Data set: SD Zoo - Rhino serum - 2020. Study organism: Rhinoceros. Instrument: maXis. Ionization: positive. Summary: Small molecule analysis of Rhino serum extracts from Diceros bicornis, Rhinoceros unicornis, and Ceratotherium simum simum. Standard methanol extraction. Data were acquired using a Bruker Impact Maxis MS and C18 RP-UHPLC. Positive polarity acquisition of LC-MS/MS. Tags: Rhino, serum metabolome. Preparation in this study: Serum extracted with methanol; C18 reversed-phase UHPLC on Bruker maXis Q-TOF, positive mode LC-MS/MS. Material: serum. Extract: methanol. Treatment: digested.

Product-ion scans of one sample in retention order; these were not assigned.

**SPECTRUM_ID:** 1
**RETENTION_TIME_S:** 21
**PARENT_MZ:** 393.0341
质荷比	相对强度
110.973	0.044
138.970	0.077
156.981	0.871
157.985	0.044
158.978	0.033
174.991	1.000
175.995	0.046
193.002	0.623
194.003	0.039
211.010	0.066
256.998	0.088
275.007	0.286
293.018	0.185

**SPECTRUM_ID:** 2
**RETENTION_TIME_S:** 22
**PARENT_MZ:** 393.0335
质荷比	相对强度
138.971	0.082
156.981	0.959
157.984	0.065
174.991	1.000
175.995	0.032
176.994	0.031
193.002	0.703
194.005	0.062
211.012	0.155
256.998	0.045
275.008	0.281
293.015	0.181

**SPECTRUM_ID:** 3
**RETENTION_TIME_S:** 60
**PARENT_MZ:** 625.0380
质荷比	相对强度
477.990	0.049
540.006	0.124
558.018	0.035
622.028	1.000
623.032	0.177

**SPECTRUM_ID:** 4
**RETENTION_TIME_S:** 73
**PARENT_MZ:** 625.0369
质荷比	相对强度
477.989	0.043
540.006	0.113
558.017	0.043
622.029	1.000
623.031	0.186

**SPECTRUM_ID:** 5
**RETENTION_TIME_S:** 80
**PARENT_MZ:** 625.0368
质荷比	相对强度
477.989	0.043
540.006	0.118
558.016	0.039
622.029	1.000
623.032	0.188

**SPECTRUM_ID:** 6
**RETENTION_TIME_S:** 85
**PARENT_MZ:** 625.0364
质荷比	相对强度
477.988	0.047
540.006	0.131
558.017	0.041
622.029	1.000
623.032	0.191

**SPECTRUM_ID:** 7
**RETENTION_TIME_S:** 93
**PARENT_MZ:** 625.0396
质荷比	相对强度
477.990	0.045
540.006	0.142
558.019	0.040
622.029	1.000
623.033	0.205

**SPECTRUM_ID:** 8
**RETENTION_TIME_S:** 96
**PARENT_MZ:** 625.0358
质荷比	相对强度
477.989	0.048
540.006	0.123
558.014	0.038
622.029	1.000
623.032	0.189

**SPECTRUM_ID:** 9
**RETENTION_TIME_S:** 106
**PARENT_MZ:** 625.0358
质荷比	相对强度
477.989	0.051
540.007	0.129
558.017	0.043
622.029	1.000
623.032	0.192

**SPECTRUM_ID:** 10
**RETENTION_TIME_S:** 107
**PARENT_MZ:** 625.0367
质荷比	相对强度
477.989	0.045
540.007	0.115
558.017	0.042
622.029	1.000
623.032	0.183

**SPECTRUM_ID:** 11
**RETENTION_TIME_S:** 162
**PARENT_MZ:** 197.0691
质荷比	相对强度
104.051	0.237
120.044	0.064
124.021	0.077
131.060	0.121
135.012	0.062
135.055	0.077
147.054	0.227
149.017	0.180
151.032	1.000
152.033	0.096
161.016	0.098
178.020	0.065
179.027	0.912
180.031	0.130

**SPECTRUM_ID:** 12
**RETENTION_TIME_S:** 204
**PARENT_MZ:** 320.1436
质荷比	相对强度
111.080	0.053
117.071	0.040
121.063	0.037
139.077	0.078
164.040	0.257
165.048	1.000
166.049	0.090
167.042	0.048
285.106	0.043
302.132	0.085
303.131	0.084
320.142	0.242

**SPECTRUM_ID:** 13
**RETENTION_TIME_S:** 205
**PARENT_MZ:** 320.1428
质荷比	相对强度
93.071	0.072
123.119	0.039
131.002	0.050
139.077	0.038
163.032	0.035
164.040	0.348
165.048	1.000
166.049	0.083
167.044	0.043
302.130	0.056
303.118	0.071
320.139	0.137

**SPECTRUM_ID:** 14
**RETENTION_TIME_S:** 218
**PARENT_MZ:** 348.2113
质荷比	相对强度
84.081	0.103
128.107	0.068
166.159	0.041
184.169	1.000
185.172	0.105
191.063	0.054

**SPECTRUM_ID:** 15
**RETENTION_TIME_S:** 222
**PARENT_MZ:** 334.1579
质荷比	相对强度
132.071	0.030
133.075	0.044
135.081	0.037
163.033	0.033
164.040	0.839
165.048	1.000
166.048	0.095
167.044	0.038
299.118	0.045
316.147	0.254
317.133	0.318
318.136	0.119
334.157	0.378

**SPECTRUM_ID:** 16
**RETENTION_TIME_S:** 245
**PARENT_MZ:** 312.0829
质荷比	相对强度
92.049	0.152
108.045	0.278
109.049	0.047
127.050	0.049
131.001	0.059
141.052	0.058
154.060	0.080
156.012	0.278
156.076	1.000
157.080	0.074
163.032	0.065
230.078	0.087
245.102	0.102
312.086	0.074

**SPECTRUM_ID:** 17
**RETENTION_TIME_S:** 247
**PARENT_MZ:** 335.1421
质荷比	相对强度
132.068	0.040
163.032	0.058
164.040	0.824
165.048	1.000
166.049	0.090
167.044	0.050
317.132	0.230
318.135	0.044
335.141	0.434

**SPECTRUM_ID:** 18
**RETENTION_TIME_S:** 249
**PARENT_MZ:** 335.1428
质荷比	相对强度
133.073	0.032
164.039	0.816
165.047	1.000
166.048	0.135
167.045	0.056
317.131	0.216
318.134	0.032
335.141	0.433

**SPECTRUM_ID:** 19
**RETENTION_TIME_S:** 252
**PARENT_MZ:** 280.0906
质荷比	相对强度
108.044	0.034
117.058	0.867
118.061	0.147
131.061	0.037
136.021	0.076
148.024	0.056
163.033	1.000
164.038	0.247
247.113	0.073
248.024	0.033
259.113	0.049
260.117	0.081
280.091	0.367

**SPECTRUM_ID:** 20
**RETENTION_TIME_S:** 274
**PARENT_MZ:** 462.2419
质荷比	相对强度
84.082	0.328
115.040	0.056
123.117	0.359
124.119	0.066
133.075	0.124
137.058	0.065
165.047	0.070
166.158	0.304
188.076	0.051
191.064	0.224
247.085	0.049
298.201	1.000
299.203	0.173
462.237	0.056

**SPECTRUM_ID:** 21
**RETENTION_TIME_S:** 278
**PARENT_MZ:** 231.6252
质荷比	相对强度
115.039	0.153
163.030	0.091
164.040	1.000
165.046	0.391
166.048	0.059
191.060	0.079

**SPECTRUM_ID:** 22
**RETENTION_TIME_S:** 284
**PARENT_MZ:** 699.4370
质荷比	相对强度
229.074	0.041
247.084	0.031
269.106	0.039
351.185	0.054
353.230	0.075
367.175	0.042
369.195	0.969
370.196	0.170
371.196	0.041
387.206	1.000
388.209	0.196
699.431	0.170

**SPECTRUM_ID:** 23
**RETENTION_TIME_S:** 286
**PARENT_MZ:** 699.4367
质荷比	相对强度
247.085	0.060
351.181	0.044
353.229	0.067
369.195	1.000
370.199	0.269
371.202	0.036
387.206	0.831
388.207	0.156
699.436	0.127

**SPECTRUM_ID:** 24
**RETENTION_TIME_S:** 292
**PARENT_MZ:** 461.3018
质荷比	相对强度
125.098	0.037
133.076	0.879
134.081	0.081
145.103	0.028
153.090	0.029
211.126	0.038
297.068	0.057
459.287	0.078
461.301	1.000

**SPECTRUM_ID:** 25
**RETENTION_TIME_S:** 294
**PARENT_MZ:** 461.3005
质荷比	相对强度
109.102	0.046
133.076	1.000
134.080	0.094
137.061	0.035
155.105	0.041
157.101	0.037
179.066	0.040
193.121	0.056
211.132	0.046
219.100	0.035
293.212	0.076
443.308	0.069
459.287	0.124
461.301	0.830

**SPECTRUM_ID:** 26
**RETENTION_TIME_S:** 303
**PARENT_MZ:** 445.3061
质荷比	相对强度
133.076	1.000
134.078	0.112
139.051	0.054
427.294	0.033
445.305	0.514

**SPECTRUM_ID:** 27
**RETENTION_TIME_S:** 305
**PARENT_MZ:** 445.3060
质荷比	相对强度
133.076	1.000
134.079	0.107
139.052	0.032
445.306	0.521

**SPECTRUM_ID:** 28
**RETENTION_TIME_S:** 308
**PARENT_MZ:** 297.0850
质荷比	相对强度
163.033	0.071
164.041	0.033
210.077	0.050
211.062	0.036
239.063	0.078
259.064	0.046
264.049	0.355
265.055	0.052
279.074	1.000
280.075	0.139
295.105	0.036
297.084	0.230

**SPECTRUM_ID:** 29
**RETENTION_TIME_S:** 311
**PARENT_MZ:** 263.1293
质荷比	相对强度
94.064	0.012
98.978	0.012
106.064	0.020
107.076	0.013
131.059	0.014
158.071	0.017
163.034	0.014
236.115	0.012
247.097	0.102
248.053	0.015
248.106	0.281
249.109	0.058
261.120	0.018
263.129	1.000

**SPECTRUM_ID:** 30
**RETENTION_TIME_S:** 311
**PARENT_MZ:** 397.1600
质荷比	相对强度
121.029	0.229
121.062	0.064
135.079	0.268
149.060	0.716
150.064	0.113
159.078	0.125
165.047	0.395
166.049	0.085
187.115	0.106
205.084	0.069
205.121	0.284
233.116	1.000
234.117	0.114
351.188	0.121

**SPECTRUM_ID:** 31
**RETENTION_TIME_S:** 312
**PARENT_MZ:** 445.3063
质荷比	相对强度
81.068	0.059
95.084	0.046
133.076	1.000
134.080	0.131
139.051	0.058
143.086	0.059
157.101	0.068
197.078	0.044
337.024	0.162
351.181	0.060
393.085	0.097
443.291	0.195
445.306	0.406

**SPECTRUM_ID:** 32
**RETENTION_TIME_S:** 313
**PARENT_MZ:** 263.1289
质荷比	相对强度
106.066	0.027
107.072	0.062
121.078	0.022
146.072	0.017
236.118	0.017
247.099	0.124
248.106	0.282
249.106	0.042
263.128	1.000

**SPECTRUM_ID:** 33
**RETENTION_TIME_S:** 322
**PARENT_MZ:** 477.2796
质荷比	相对强度
133.075	0.218
165.048	1.000
166.050	0.064
191.066	0.044
277.142	0.049
301.132	0.052
307.157	0.124
341.168	0.084
359.180	0.068
441.253	0.043
457.252	0.050
459.269	0.205
460.275	0.078
475.263	0.834

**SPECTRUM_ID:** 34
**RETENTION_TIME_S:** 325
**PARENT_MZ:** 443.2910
质荷比	相对强度
119.086	0.033
123.041	0.038
133.076	0.959
134.079	0.104
139.110	0.071
163.112	0.038
165.051	0.040
167.106	0.031
237.109	0.050
253.072	0.032
293.102	0.037
295.155	0.033
425.275	0.067
443.289	1.000

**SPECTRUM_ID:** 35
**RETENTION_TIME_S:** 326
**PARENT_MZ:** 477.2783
质荷比	相对强度
133.076	0.176
163.031	0.062
165.048	1.000
166.051	0.124
287.159	0.132
307.156	0.064
341.166	0.069
359.177	0.093
379.176	0.072
441.257	0.095
442.259	0.066
459.267	0.382
460.274	0.084
475.263	0.224

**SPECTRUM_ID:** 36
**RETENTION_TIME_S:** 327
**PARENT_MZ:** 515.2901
质荷比	相对强度
119.086	0.062
123.041	0.168
133.074	0.053
137.095	0.054
139.113	0.116
165.047	0.132
173.073	0.050
193.125	0.101
195.101	0.052
205.077	0.381
206.082	0.095
237.110	0.053
341.145	0.052
515.291	1.000

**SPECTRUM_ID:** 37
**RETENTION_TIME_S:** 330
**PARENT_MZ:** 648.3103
质荷比	相对强度
123.042	0.032
139.112	0.040
165.050	0.037
175.061	0.029
175.112	0.028
193.120	0.032
292.091	0.100
294.088	0.032
338.098	0.045
648.313	1.000

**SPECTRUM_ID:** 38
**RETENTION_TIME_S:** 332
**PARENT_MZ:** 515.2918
质荷比	相对强度
95.084	0.070
109.065	0.066
123.041	0.076
139.113	0.075
149.015	0.050
155.108	0.093
165.049	0.218
193.124	0.104
205.078	0.678
206.081	0.066
237.110	0.065
349.162	0.050
432.218	0.060
515.294	1.000

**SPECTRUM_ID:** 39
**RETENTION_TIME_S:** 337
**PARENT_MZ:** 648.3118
质荷比	相对强度
137.056	0.042
165.048	0.036
193.083	0.038
211.087	0.043
211.133	0.051
254.249	0.034
255.122	0.058
292.087	0.156
293.084	0.048
335.217	0.099
338.093	0.103
398.244	0.089
437.204	0.045
648.308	1.000

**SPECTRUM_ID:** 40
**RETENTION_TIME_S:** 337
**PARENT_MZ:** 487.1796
质荷比	相对强度
109.054	0.121
125.059	0.520
164.040	0.482
165.048	1.000
166.049	0.114
183.092	0.144
217.042	0.434
231.093	0.105
239.104	0.153
240.111	0.105
259.088	0.229
260.097	0.190
261.103	0.150
487.181	0.292

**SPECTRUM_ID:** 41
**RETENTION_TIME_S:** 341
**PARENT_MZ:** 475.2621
质荷比	相对强度
139.112	0.054
165.048	1.000
166.050	0.109
175.113	0.032
193.122	0.109
211.132	0.135
459.268	0.146
475.262	0.362

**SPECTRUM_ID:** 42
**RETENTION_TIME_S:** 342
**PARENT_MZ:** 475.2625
质荷比	相对强度
109.101	0.053
139.111	0.156
155.106	0.044
165.048	1.000
166.050	0.066
167.046	0.046
189.047	0.038
193.122	0.119
211.134	0.148
457.252	0.043
459.266	0.143
460.278	0.034
475.264	0.630

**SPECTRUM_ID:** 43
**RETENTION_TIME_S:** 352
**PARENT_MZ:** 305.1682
质荷比	相对强度
132.069	0.032
163.031	0.066
164.040	0.981
165.047	1.000
166.049	0.084
167.041	0.038
305.167	0.385

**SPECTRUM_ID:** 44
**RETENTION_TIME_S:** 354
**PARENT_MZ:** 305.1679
质荷比	相对强度
132.070	0.044
163.033	0.070
164.040	0.929
165.048	1.000
166.048	0.143
167.044	0.072
305.167	0.388

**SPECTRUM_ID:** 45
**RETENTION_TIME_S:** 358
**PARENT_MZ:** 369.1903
质荷比	相对强度
123.082	0.174
163.033	0.442
164.037	0.134
165.042	0.121
191.145	0.345
237.105	0.130
247.085	0.160
257.076	0.098
268.262	0.103
309.173	0.156
313.137	1.000
314.145	0.146
315.134	0.126
333.203	0.118

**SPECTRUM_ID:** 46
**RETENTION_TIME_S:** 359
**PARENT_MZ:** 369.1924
质荷比	相对强度
123.041	0.119
123.081	0.126
163.031	1.000
164.039	0.391
165.047	0.213
191.143	0.276
229.074	0.121
237.117	0.132
257.072	0.360
268.267	0.110
313.135	0.934
314.141	0.167
333.203	0.109
335.219	0.165

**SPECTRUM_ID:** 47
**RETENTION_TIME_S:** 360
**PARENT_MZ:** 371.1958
质荷比	相对强度
95.086	0.068
123.041	0.069
123.082	0.096
163.032	0.494
164.039	0.180
165.048	0.156
191.145	0.210
209.077	0.069
257.077	0.092
313.133	0.291
314.132	0.086
335.220	0.591
369.201	1.000
371.195	0.110

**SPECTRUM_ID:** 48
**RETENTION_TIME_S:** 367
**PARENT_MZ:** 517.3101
质荷比	相对强度
123.043	0.042
163.031	0.042
164.040	0.435
165.045	0.161
205.079	1.000
206.082	0.154
207.074	0.060
517.309	0.304

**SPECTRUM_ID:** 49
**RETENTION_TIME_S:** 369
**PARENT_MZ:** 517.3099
质荷比	相对强度
164.041	0.288
165.045	0.113
205.079	1.000
206.082	0.142
207.078	0.043
499.298	0.035
517.310	0.292

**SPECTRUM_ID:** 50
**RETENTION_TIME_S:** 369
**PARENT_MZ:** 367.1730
质荷比	相对强度
117.072	0.044
119.084	0.059
121.062	0.075
145.065	0.137
158.071	0.049
163.034	0.047
165.048	1.000
166.052	0.175
173.094	0.123
179.067	0.056
201.128	0.217
209.078	0.061
237.110	0.074
367.177	0.053

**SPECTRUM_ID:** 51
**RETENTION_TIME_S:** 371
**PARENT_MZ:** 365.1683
质荷比	相对强度
145.065	0.089
165.048	1.000
166.052	0.070
167.043	0.103
173.097	0.229
174.100	0.046
179.072	0.046
193.084	0.035
201.128	0.286
237.107	0.069
309.142	0.034

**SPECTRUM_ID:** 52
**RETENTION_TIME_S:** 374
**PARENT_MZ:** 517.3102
质荷比	相对强度
135.116	0.046
163.032	0.060
164.039	0.309
165.046	0.145
205.035	0.056
205.078	1.000
206.084	0.067
207.074	0.042
251.130	0.053
515.289	0.046
517.308	0.288

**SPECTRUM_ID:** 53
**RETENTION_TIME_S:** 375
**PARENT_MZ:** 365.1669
质荷比	相对强度
132.069	0.035
145.066	0.103
158.076	0.036
165.047	1.000
166.050	0.107
167.046	0.066
173.096	0.203
174.097	0.039
179.068	0.034
201.127	0.323
202.129	0.065

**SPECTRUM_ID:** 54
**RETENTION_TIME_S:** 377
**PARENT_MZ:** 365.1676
质荷比	相对强度
97.068	0.034
121.064	0.035
139.005	0.040
145.065	0.132
145.099	0.074
165.048	1.000
166.052	0.120
167.042	0.049
173.096	0.281
174.101	0.035
201.128	0.364
202.133	0.066
237.109	0.050
363.248	0.077

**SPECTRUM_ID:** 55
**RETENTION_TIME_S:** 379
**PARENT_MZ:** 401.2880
质荷比	相对强度
82.066	0.031
95.086	0.026
97.066	0.025
109.102	0.028
121.105	0.024
165.049	0.045
264.268	0.259
265.274	0.041
341.209	0.028
401.287	1.000

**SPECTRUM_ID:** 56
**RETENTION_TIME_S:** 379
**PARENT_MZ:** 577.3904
质荷比	相对强度
123.081	0.018
181.084	0.017
267.118	0.016
467.070	0.016
575.341	0.020
577.393	1.000

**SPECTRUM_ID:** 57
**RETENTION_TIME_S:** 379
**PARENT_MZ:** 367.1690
质荷比	相对强度
119.086	0.105
123.043	0.074
145.067	0.061
147.081	0.056
149.062	0.076
165.048	1.000
166.052	0.184
173.096	0.180
175.076	0.087
179.070	0.103
189.092	0.082
201.129	0.151
203.104	0.085
204.109	0.058

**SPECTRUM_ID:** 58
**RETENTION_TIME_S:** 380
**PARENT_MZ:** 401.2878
质荷比	相对强度
82.067	0.030
95.087	0.026
109.064	0.043
123.041	0.040
165.047	0.071
191.144	0.035
264.268	0.139
265.269	0.028
383.263	0.030
401.287	1.000

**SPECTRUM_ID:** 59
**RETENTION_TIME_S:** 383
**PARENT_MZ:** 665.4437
质荷比	相对强度
165.046	0.057
287.156	0.045
297.082	0.045
335.216	0.052
350.240	0.042
353.229	0.043
357.144	0.125
358.142	0.048
379.279	0.045
393.190	0.042
459.273	0.050
663.435	0.145
665.443	1.000

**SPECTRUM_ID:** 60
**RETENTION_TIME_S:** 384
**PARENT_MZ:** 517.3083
质荷比	相对强度
123.041	0.046
157.100	0.032
164.040	0.199
165.047	0.108
179.069	0.031
195.094	0.041
205.079	1.000
206.080	0.166
207.073	0.092
311.150	0.059
499.298	0.145
500.306	0.050
517.308	0.272

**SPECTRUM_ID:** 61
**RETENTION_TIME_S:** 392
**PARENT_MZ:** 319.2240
质荷比	相对强度
82.066	0.100
91.057	0.076
93.072	0.066
105.071	0.066
128.988	0.073
135.120	0.076
145.056	0.058
165.045	0.087
237.119	0.055
250.254	0.149
262.254	1.000
278.112	0.063
317.178	0.157
319.222	0.084

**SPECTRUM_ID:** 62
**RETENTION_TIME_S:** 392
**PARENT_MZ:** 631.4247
质荷比	相对强度
317.177	0.269
318.185	0.065
335.190	1.000
336.193	0.148
337.194	0.035
353.199	0.810
354.202	0.133
371.209	0.032

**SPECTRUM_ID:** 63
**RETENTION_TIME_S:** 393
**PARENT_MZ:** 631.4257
质荷比	相对强度
153.023	0.065
181.080	0.061
197.075	0.065
293.135	0.076
317.176	0.373
335.189	1.000
336.197	0.236
337.142	0.052
341.210	0.057
352.201	0.055
353.199	0.573
354.214	0.144

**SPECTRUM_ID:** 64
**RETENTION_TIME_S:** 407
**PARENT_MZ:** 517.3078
质荷比	相对强度
123.041	0.032
164.040	0.173
165.048	0.068
205.079	1.000
206.082	0.185
207.076	0.065
235.056	0.032
287.156	0.040
499.300	0.123
500.299	0.040
515.294	0.216
517.308	0.108

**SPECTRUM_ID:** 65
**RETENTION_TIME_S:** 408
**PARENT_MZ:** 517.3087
质荷比	相对强度
164.040	0.116
165.047	0.069
205.079	1.000
206.082	0.127
207.076	0.038
499.302	0.112
515.297	0.150
517.303	0.102

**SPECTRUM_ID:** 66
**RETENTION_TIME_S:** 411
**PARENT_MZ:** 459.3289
质荷比	相对强度
157.021	0.023
165.048	0.212
166.056	0.022
287.157	0.025
293.211	0.113
339.191	0.045
340.199	0.030
341.174	0.028
359.176	0.044
417.135	0.027
439.249	0.026
441.250	0.027
457.252	0.139
459.329	1.000

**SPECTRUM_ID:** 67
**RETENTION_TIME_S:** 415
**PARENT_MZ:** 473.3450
质荷比	相对强度
123.040	0.061
133.073	0.048
165.051	0.061
179.025	0.082
197.037	0.107
307.147	0.054
321.136	0.042
411.304	0.039
473.345	1.000

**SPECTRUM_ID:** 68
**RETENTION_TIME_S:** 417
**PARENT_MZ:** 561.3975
质荷比	相对强度
109.100	0.023
123.043	0.023
193.080	0.026
197.076	0.025
209.078	0.020
237.109	0.020
267.121	0.030
297.084	0.030
308.222	0.036
387.189	0.022
500.165	0.020
559.292	0.022
559.380	0.022
561.396	1.000

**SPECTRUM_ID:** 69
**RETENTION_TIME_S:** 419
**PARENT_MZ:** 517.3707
质荷比	相对强度
123.041	0.013
123.080	0.017
164.042	0.019
165.050	0.017
181.085	0.012
205.079	0.177
206.075	0.018
237.112	0.018
239.089	0.017
253.142	0.012
271.116	0.013
313.155	0.013
515.307	0.029
517.370	1.000

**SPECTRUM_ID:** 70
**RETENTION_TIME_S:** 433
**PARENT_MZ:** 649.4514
质荷比	相对强度
121.068	0.026
123.041	0.034
279.079	0.038
297.084	0.127
298.091	0.047
325.201	0.023
335.215	0.036
343.226	0.051
345.239	0.027
385.190	0.029
647.325	0.026
647.438	0.075
649.447	1.000

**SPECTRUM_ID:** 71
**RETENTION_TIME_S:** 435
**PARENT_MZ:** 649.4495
质荷比	相对强度
123.043	0.031
197.078	0.020
237.110	0.037
265.111	0.019
287.105	0.019
293.169	0.020
297.084	0.131
365.149	0.019
647.337	0.021
647.451	0.032
649.452	1.000

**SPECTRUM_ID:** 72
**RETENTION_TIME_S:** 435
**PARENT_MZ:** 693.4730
质荷比	相对强度
123.079	0.110
211.092	0.089
237.109	0.081
297.088	0.055
691.343	0.060
693.476	1.000

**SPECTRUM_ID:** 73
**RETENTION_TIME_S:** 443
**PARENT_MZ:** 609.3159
质荷比	相对强度
279.075	0.125
297.084	1.000
298.087	0.183
491.217	0.038

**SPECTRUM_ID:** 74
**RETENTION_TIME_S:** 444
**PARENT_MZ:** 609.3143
质荷比	相对强度
279.074	0.178
297.085	1.000
298.085	0.145

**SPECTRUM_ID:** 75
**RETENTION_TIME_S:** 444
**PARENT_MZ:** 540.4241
质荷比	相对强度
81.072	0.049
102.093	0.074
123.041	0.030
123.116	0.150
181.084	0.045
283.262	0.260
284.264	0.097
300.289	0.057
340.321	1.000
341.323	0.237
366.339	0.042
367.340	0.034
540.426	0.174

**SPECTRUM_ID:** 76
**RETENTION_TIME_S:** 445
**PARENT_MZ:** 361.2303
质荷比	相对强度
163.033	0.052
164.040	0.681
165.049	1.000
166.050	0.140
167.044	0.099
361.231	0.892

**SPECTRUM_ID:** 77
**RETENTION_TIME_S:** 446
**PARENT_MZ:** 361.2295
质荷比	相对强度
123.042	0.054
133.064	0.058
163.030	0.067
164.039	0.400
165.048	1.000
166.050	0.087
167.045	0.086
361.230	0.503

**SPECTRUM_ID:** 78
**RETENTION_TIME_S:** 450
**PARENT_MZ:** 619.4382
质荷比	相对强度
289.942	0.067
331.953	0.098
351.958	0.103
393.971	0.161
413.979	0.134
415.974	0.148
455.987	0.169
475.994	0.192
477.989	0.315
540.006	1.000
541.009	0.073
558.015	0.370
581.248	0.223
619.441	0.973

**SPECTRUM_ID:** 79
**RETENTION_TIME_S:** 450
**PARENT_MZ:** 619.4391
质荷比	相对强度
289.944	0.065
331.953	0.086
351.961	0.093
393.973	0.184
413.975	0.119
415.973	0.150
455.986	0.197
475.994	0.191
477.989	0.330
540.007	1.000
541.009	0.089
558.017	0.346
581.249	0.140
619.439	0.773

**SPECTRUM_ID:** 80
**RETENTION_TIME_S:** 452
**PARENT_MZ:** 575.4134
质荷比	相对强度
123.043	0.033
161.097	0.017
163.112	0.028
197.076	0.017
209.079	0.020
329.088	0.019
354.193	0.018
573.372	0.018
575.412	1.000

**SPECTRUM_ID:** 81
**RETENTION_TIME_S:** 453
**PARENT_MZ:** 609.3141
质荷比	相对强度
279.074	0.178
297.084	1.000
298.088	0.150

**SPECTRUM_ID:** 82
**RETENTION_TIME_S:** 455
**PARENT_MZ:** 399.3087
质荷比	相对强度
80.950	0.049
95.086	0.075
109.101	0.059
123.041	0.049
123.081	0.073
165.049	0.044
179.064	0.043
237.108	0.048
253.144	0.056
265.105	0.046
287.124	0.047
343.221	0.137
397.183	0.051
399.308	1.000

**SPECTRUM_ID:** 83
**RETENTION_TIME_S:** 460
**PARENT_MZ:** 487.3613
质荷比	相对强度
83.085	0.023
123.042	0.033
123.080	0.022
164.045	0.031
165.053	0.023
197.077	0.040
209.076	0.027
213.042	0.022
485.112	0.132
487.359	1.000

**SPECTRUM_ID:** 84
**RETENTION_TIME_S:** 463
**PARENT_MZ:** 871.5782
质荷比	相对强度
123.035	0.035
177.091	0.041
869.488	0.040
871.574	1.000

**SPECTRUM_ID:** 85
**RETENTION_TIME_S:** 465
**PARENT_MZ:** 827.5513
质荷比	相对强度
193.088	0.037
295.163	0.031
343.223	0.033
425.208	0.028
441.201	0.032
827.549	1.000

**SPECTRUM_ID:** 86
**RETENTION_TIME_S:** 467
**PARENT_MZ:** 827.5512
质荷比	相对强度
123.043	0.059
123.082	0.059
311.184	0.055
441.205	0.066
827.550	1.000

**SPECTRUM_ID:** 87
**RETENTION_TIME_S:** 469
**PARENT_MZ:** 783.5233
质荷比	相对强度
123.043	0.054
135.078	0.041
329.162	0.041
349.163	0.046
385.179	0.042
455.213	0.042
783.523	1.000

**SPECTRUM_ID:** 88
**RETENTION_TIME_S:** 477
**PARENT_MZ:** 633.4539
质荷比	相对强度
181.084	0.028
195.096	0.045
197.077	0.029
237.109	0.032
297.083	0.279
298.087	0.026
311.150	0.030
335.217	0.051
343.225	0.029
613.447	0.156
614.446	0.096
631.384	0.027
631.455	0.386
633.454	1.000

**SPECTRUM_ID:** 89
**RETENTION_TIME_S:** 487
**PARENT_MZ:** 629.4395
质荷比	相对强度
123.041	0.069
137.057	0.059
181.082	0.062
209.079	0.068
237.109	0.057
311.146	0.042
317.209	0.188
318.208	0.056
325.161	0.060
335.222	0.126
353.171	0.042
613.451	0.067
626.394	0.042
629.438	1.000

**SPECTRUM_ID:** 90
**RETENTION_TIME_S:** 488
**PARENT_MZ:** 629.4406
质荷比	相对强度
123.043	0.035
177.091	0.050
181.079	0.040
223.095	0.050
249.109	0.039
267.162	0.036
309.169	0.052
317.208	0.262
318.215	0.063
329.157	0.042
335.214	0.139
569.393	0.040
627.338	0.036
629.440	1.000

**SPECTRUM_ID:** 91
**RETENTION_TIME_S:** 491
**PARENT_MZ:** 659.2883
质荷比	相对强度
123.041	0.092
211.096	0.060
235.135	0.076
238.117	0.063
239.126	0.061
295.153	0.065
297.093	0.122
325.074	0.067
341.150	0.058
369.191	0.051
656.450	0.050
657.401	0.051
657.469	0.056
659.287	1.000
